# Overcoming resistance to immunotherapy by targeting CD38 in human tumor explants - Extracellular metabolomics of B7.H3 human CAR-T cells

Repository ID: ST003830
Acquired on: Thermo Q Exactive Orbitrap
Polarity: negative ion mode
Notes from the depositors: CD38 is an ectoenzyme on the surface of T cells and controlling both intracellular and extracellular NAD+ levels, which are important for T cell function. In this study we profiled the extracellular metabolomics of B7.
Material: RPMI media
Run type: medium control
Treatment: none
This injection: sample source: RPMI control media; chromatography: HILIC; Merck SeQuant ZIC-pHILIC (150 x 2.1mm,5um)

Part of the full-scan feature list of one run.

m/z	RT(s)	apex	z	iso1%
373.971	597	2.9e5	-	-
236.077	597	2.4e5	-	-
301.065	599	1.5e6	-	-
327.047	599	4.7e5	-	-
323.047	599	3.0e5	-	-
182.009	599	2.7e5	-	-
267.072	600	4.0e5	-	-
242.961	600	2.6e5	-	-
188.056	600	2.6e5	-	-
270.988	601	9.0e5	-	-
132.024	601	6.9e5	-	-
160.061	602	1.3e6	-	-
411.058	602	5.3e5	-	-
309.031	602	4.8e5	-	-
330.066	602	3.8e5	-	-
292.060	602	3.8e5	-	-
346.039	602	3.8e5	1	28
303.023	602	3.6e5	-	-
442.069	602	3.6e5	-	-
193.061	602	3.3e5	-	-
169.986	602	3.3e5	-	-
278.051	602	3.0e5	-	-
236.003	602	2.9e5	-	-
89.035	602	2.7e5	-	-
232.046	602	2.5e5	-	-
175.047	603	1.5e6	-	-
133.027	603	5.5e5	-	-
335.062	603	3.7e5	-	-
220.082	603	3.2e5	-	-
114.019	604	2.2e6	-	-
172.010	604	7.4e5	-	-
224.023	604	6.5e5	-	-
102.019	604	5.0e5	-	-
433.079	604	4.7e5	-	-
276.035	604	4.1e5	-	-
202.035	604	3.9e5	-	-
477.069	604	3.0e5	-	-
214.035	604	2.9e5	-	-
377.053	606	4.7e5	-	-
283.066	606	3.4e5	-	-
459.007	606	2.7e5	-	-
160.025	607	2.7e6	1	8
395.063	607	1.3e6	1	16
171.006	607	1.2e6	-	-
132.041	607	5.6e5	-	-
336.074	607	4.4e5	-	-
259.056	607	4.1e5	-	-
335.090	607	2.6e5	-	-
289.020	607	2.4e5	-	-
319.076	608	2.0e6	1	16
363.073	608	1.5e6	-	-
229.011	608	6.6e5	-	-
212.020	608	4.9e5	-	-
306.063	608	4.7e5	-	-
103.999	608	4.3e5	-	-
394.067	608	3.9e5	-	-
291.035	608	3.1e5	-	-
461.073	608	2.8e5	-	-
333.074	608	2.8e5	-	-
336.110	609	2.1e6	-	-
122.024	609	2.0e6	-	-
199.024	609	5.6e5	-	-
164.049	609	4.7e5	-	-
275.135	609	4.1e5	-	-
251.051	609	4.1e5	-	-
351.074	609	3.4e5	-	-
272.041	609	2.9e5	-	-
346.007	611	1.2e6	-	-
285.095	611	3.6e5	-	-
381.030	612	3.3e5	-	-
248.077	612	2.6e5	-	-
317.062	612	2.6e5	-	-
165.053	612	2.5e5	-	-
308.098	614	1.1e6	1	12
256.046	614	1.1e6	1	11
127.999	614	9.7e5	-	-
338.021	614	4.3e5	-	-
190.053	614	4.2e5	1	24
364.985	614	3.9e5	-	-
506.172	614	3.0e5	-	-
202.012	614	2.6e5	-	-
94.977	614	2.6e5	-	-
268.030	615	2.6e6	-	-
351.102	615	2.1e6	1	20
95.980	615	1.4e6	-	-
267.033	615	6.4e5	-	-
329.120	615	4.5e5	-	-
279.083	615	4.0e5	-	-
193.035	615	3.9e5	-	-
442.962	615	3.4e5	-	-
345.011	615	3.2e5	-	-
227.019	615	3.0e5	-	-
373.084	615	2.7e5	-	-
173.957	615	2.6e5	-	-
186.038	616	2.1e6	1	12
154.947	616	7.8e5	-	-
302.051	616	4.3e5	-	-
263.040	616	3.3e5	-	-
341.109	616	3.1e5	-	-
538.148	616	3.0e5	-	-
301.067	616	2.6e5	-	-
337.041	617	1.3e6	-	-
204.036	617	3.6e5	-	-
189.051	617	2.7e5	-	-
208.028	618	1.2e6	-	-
219.051	619	8.9e5	-	-
580.258	619	6.7e5	-	-
378.065	619	5.7e5	-	-
316.065	619	5.1e5	-	-
339.056	619	4.6e5	-	-
191.009	619	4.1e5	-	-
196.025	619	3.0e5	-	-
396.076	619	2.7e5	-	-
73.029	621	2.2e6	1	6
355.051	621	4.7e5	-	-
371.046	621	3.6e5	-	-
274.002	621	3.3e5	-	-
218.030	622	1.7e6	1	10
382.079	622	1.5e6	1	19
381.083	622	4.5e5	-	-
346.046	622	2.5e5	-	-
318.094	622	2.5e5	-	-
340.026	622	2.4e5	-	-
221.066	623	2.4e5	-	-
296.038	624	1.1e6	-	-
100.985	624	1.0e6	-	-
129.013	624	2.8e5	-	-
96.977	625	1.0e6	-	-
96.985	625	3.2e5	-	-
468.958	625	3.0e5	-	-
116.983	626	3.4e5	-	-
146.975	626	3.1e5	-	-
172.958	628	2.6e6	-	-
294.993	628	2.2e6	1	8
76.970	628	1.9e6	-	-
454.088	628	1.8e6	-	-
95.980	628	1.6e6	-	-
217.016	628	1.5e6	-	-
363.037	628	1.1e6	1	12
365.053	628	8.6e5	1	13
347.042	628	8.4e5	-	-
191.028	628	8.1e5	-	-
381.048	628	7.7e5	-	-
232.924	628	6.8e5	-	-
403.062	628	6.0e5	-	-
377.016	628	6.0e5	-	-
505.030	628	5.6e5	1	26
395.027	628	5.3e5	-	-
113.005	628	4.4e5	-	-
211.034	628	4.0e5	-	-
250.986	628	4.0e5	-	-
362.041	628	3.5e5	-	-
333.027	628	3.4e5	-	-
258.038	628	3.4e5	-	-
436.053	628	2.8e5	-	-
74.994	628	2.4e5	-	-
152.980	629	1.5e6	-	-
423.039	629	1.4e6	-	-
487.020	629	1.2e6	1	23
343.028	629	7.7e5	1	20
293.996	629	6.4e5	-	-
147.034	629	5.0e5	-	-
251.017	629	3.3e5	-	-
319.047	629	3.3e5	-	-
173.026	629	3.3e5	-	-
559.059	629	2.7e5	-	-
418.043	629	2.5e5	-	-
138.987	629	2.5e5	-	-
191.026	630	5.8e5	-	-
147.023	630	5.0e5	-	-
281.027	630	5.0e5	-	-
409.014	630	3.0e5	-	-
157.014	630	2.7e5	-	-
253.049	630	2.6e5	-	-
245.030	631	1.4e6	1	13
405.028	631	9.7e5	-	-
441.049	631	8.0e5	1	15
336.104	631	8.0e5	-	-
502.979	631	7.5e5	-	-
486.023	631	4.1e5	-	-
446.074	631	2.9e5	-	-
83.014	632	2.4e6	-	-
313.003	632	7.6e5	-	-
361.039	632	5.5e5	-	-
391.011	632	4.6e5	1	29
520.990	632	4.4e5	-	-
213.001	632	4.4e5	-	-
208.046	632	3.5e5	-	-
425.002	633	2.1e6	1	19
443.013	633	1.4e6	1	16
130.998	633	9.5e5	-	-
228.051	633	6.2e5	-	-
471.035	633	5.4e5	-	-
341.072	633	4.7e5	-	-
216.019	633	3.6e5	-	-
251.003	633	3.6e5	-	-
475.007	633	2.8e5	-	-
523.004	633	2.7e5	-	-
453.025	634	1.3e6	1	14
501.023	634	1.3e6	-	-
